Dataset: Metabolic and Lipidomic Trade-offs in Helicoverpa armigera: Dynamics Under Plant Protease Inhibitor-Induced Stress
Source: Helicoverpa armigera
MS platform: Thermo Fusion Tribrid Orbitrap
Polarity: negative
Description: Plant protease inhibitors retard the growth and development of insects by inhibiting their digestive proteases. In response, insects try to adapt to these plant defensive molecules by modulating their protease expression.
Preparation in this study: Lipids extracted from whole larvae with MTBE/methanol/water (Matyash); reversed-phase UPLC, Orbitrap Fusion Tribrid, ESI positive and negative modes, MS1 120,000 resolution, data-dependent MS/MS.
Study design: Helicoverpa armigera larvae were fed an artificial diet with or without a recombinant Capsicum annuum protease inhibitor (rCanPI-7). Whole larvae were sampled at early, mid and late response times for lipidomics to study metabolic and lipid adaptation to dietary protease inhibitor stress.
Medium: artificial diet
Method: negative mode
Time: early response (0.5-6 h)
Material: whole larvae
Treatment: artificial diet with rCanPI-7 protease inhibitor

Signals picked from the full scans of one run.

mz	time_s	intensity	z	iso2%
703.4379	537	3.3e4	-	-
743.4748	537	3.0e4	1	26
811.4622	537	2.9e4	1	-
947.4370	537	2.4e4	-	-
1015.4247	537	1.9e4	1	38
762.5348	537	1.8e4	1	-
723.4888	537	1.5e4	-	-
978.4951	537	1.2e4	-	-
806.4938	537	1.0e4	-	-
767.4868	539	6.2e4	1	-
569.4791	539	5.1e4	1	-
721.4929	539	2.8e4	-	-
879.4497	539	2.3e4	-	-
581.3517	539	2.2e4	-	-
495.4053	539	2.0e4	-	-
776.5449	539	1.5e4	1	-
770.4947	539	1.4e4	-	-
963.5830	539	1.2e4	-	-
1161.4278	541	2.8e4	1	-
1083.4114	541	1.2e4	1	-
597.5002	541	9.9e3	-	-
298.8871	541	8.9e3	-	-
729.4537	543	6.8e4	1	-
758.4767	543	3.3e4	1	-
341.3058	543	3.1e4	1	-
796.5136	543	2.8e4	1	-
771.4253	543	2.3e4	-	-
651.4364	543	1.8e4	-	-
505.3322	543	1.8e4	-	-
1001.4030	543	1.6e4	-	-
787.4129	543	1.2e4	-	-
1137.3774	543	1.0e4	-	-
635.4506	545	7.1e4	1	-
797.4410	545	4.7e4	1	-
846.5289	545	3.6e4	1	-
865.4283	545	3.4e4	-	-
681.5428	545	2.4e4	1	-
733.5140	545	2.2e4	1	-
839.4128	545	1.5e4	1	-
778.5030	545	1.4e4	-	-
719.4248	545	1.2e4	-	-
855.3997	545	9.0e3	-	-
512.8780	546	3.7e4	-	-
629.4549	546	2.5e4	-	-
704.8149	546	1.6e4	-	-
1069.3900	546	1.6e4	1	-
704.4412	546	1.4e4	-	-
864.5972	546	1.3e4	1	-
517.3897	546	1.2e4	-	-
535.4367	546	1.1e4	-	-
527.8711	546	1.0e4	-	-
489.4159	546	9.5e3	-	-
609.4850	548	2.6e4	1	-
751.4098	548	2.2e4	1	-
860.8470	548	2.1e4	-	-
522.4243	548	1.9e4	-	-
850.8184	548	1.8e4	-	-
630.4584	548	1.7e4	-	-
716.8404	548	1.6e4	-	-
461.3635	548	1.1e4	-	-
459.8838	548	1.1e4	-	-
706.8116	548	1.1e4	-	-
443.8970	548	1.1e4	-	-
708.8263	548	1.1e4	-	-
907.4002	548	1.0e4	-	-
753.4623	548	1.0e4	-	-
975.3867	548	9.0e3	-	-
523.4366	550	7.6e4	1	-
595.4841	550	7.2e4	1	-
719.3387	550	1.9e4	-	-
773.4069	550	1.9e4	1	-
636.8276	550	1.8e4	-	-
570.8366	550	1.6e4	-	-
866.4315	550	1.6e4	-	-
681.4586	550	1.6e4	-	-
676.4429	550	1.6e4	-	-
434.8620	550	1.4e4	-	-
769.4995	550	1.1e4	-	-
589.4106	550	1.0e4	-	-
591.4261	550	9.1e3	-	-
635.5006	552	7.6e4	1	10
646.8561	552	6.4e4	-	-
802.4640	552	5.6e4	1	-
589.2971	552	3.4e4	1	34
870.4512	552	3.3e4	1	-
731.3977	552	2.8e4	1	-
938.4386	552	2.6e4	1	-
933.4157	552	2.3e4	1	-
568.8399	552	2.3e4	-	-
791.5298	552	1.7e4	1	-
1006.4259	552	1.7e4	1	-
634.4105	552	1.6e4	-	-
502.8493	552	1.5e4	-	-
432.3606	552	1.3e4	-	-
1074.4136	552	1.2e4	-	-
877.5457	552	1.1e4	-	-
772.8022	552	1.0e4	-	-
918.8061	552	9.9e3	-	-
511.8844	552	9.5e3	-	-
890.5162	554	5.7e4	1	-
607.3917	554	5.4e4	1	33
647.5004	554	5.2e4	1	-
663.5224	554	2.7e4	-	-
550.4468	554	2.4e4	-	-
540.4188	554	1.5e4	-	-
526.8556	554	1.4e4	-	-
643.4364	554	1.4e4	-	-
689.4247	554	1.4e4	-	-
928.8346	554	1.3e4	-	-
933.4657	554	1.2e4	-	-
781.4567	554	1.0e4	-	-
1142.4011	554	9.6e3	-	-
699.3272	554	9.2e3	-	-
866.4810	554	9.1e3	-	-
673.8755	554	9.1e3	-	-
958.5033	555	3.1e4	1	-
1026.4901	555	2.1e4	1	-
1094.4772	555	1.7e4	1	-
633.4071	555	9.6e3	-	-
409.3109	557	7.2e4	1	-
569.3515	557	4.2e4	1	-
401.9251	557	2.3e4	-	-
667.4803	557	1.3e4	-	-
555.4417	557	1.1e4	-	-
684.4693	557	1.1e4	-	-
813.5090	557	1.1e4	-	-
717.4716	557	1.1e4	-	-
435.8937	557	9.9e3	-	-
967.4773	559	5.1e4	1	18
741.5521	559	3.5e4	1	-
1035.4647	559	3.1e4	1	-
746.4977	559	3.0e4	1	-
1103.4518	559	3.0e4	1	-
785.4876	559	1.6e4	1	-
579.4627	559	1.5e4	-	-
517.2659	559	1.2e4	-	-
883.4511	559	1.2e4	-	-
1061.4805	561	5.5e4	1	18
661.4818	561	3.7e4	1	-
942.5344	561	2.5e4	1	-
617.4662	561	2.3e4	1	-
915.4774	561	1.3e4	1	-
949.5052	561	1.3e4	-	-
807.4713	561	1.2e4	1	-
731.5064	561	1.1e4	-	-
629.4667	562	9.2e4	1	-
811.5034	562	5.3e4	1	-
563.4318	562	2.1e4	-	-
445.3897	562	1.9e4	-	-
827.5639	562	1.4e4	-	-
784.8276	562	1.1e4	-	-
993.4930	564	6.6e4	1	17
714.5111	564	4.8e4	1	-
1129.4678	564	3.7e4	1	-
571.4366	564	3.3e4	1	-
912.5584	564	2.6e4	1	-
765.5135	564	2.1e4	1	-
1197.4551	564	1.9e4	1	-
980.5454	564	1.8e4	1	-
983.4652	564	1.2e4	-	-
707.4652	564	1.2e4	-	-
703.4884	564	1.2e4	-	-
722.4766	564	1.1e4	-	-
677.4995	566	7.2e4	1	-
705.5188	566	5.7e4	1	-
669.4947	566	5.7e4	1	-
667.4708	566	3.2e4	1	33
693.4500	566	2.8e4	1	-
581.4786	566	2.3e4	1	-
659.4660	566	2.2e4	-	-
791.4774	566	1.5e4	-	-
411.3841	566	1.2e4	-	-
435.3606	566	1.2e4	-	-
779.4308	568	7.5e4	1	10
473.3634	568	4.8e4	1	-
818.5554	568	4.5e4	1	-
847.4179	568	3.7e4	1	-
826.5604	568	2.8e4	-	-
647.4772	568	2.2e4	-	-
701.4126	568	1.6e4	-	-
1051.3798	568	1.5e4	-	-
802.5605	568	1.4e4	-	-
694.4892	568	1.4e4	-	-
545.4209	568	1.2e4	-	-
735.4512	568	1.1e4	-	-
564.4352	568	9.2e3	-	-
687.4793	568	8.9e3	-	-
785.5061	570	7.0e4	1	-
735.5293	570	6.0e4	1	-
611.4444	570	4.5e4	1	34
853.4938	570	4.2e4	1	-
915.4043	570	2.2e4	1	-
989.4686	570	2.0e4	-	-
983.3917	570	2.0e4	1	-
633.4262	570	1.9e4	1	-
710.5360	570	1.4e4	-	-
777.4163	570	1.4e4	-	-
819.5029	570	1.2e4	-	-
769.4013	570	1.1e4	-	-
1125.4428	570	1.1e4	-	-
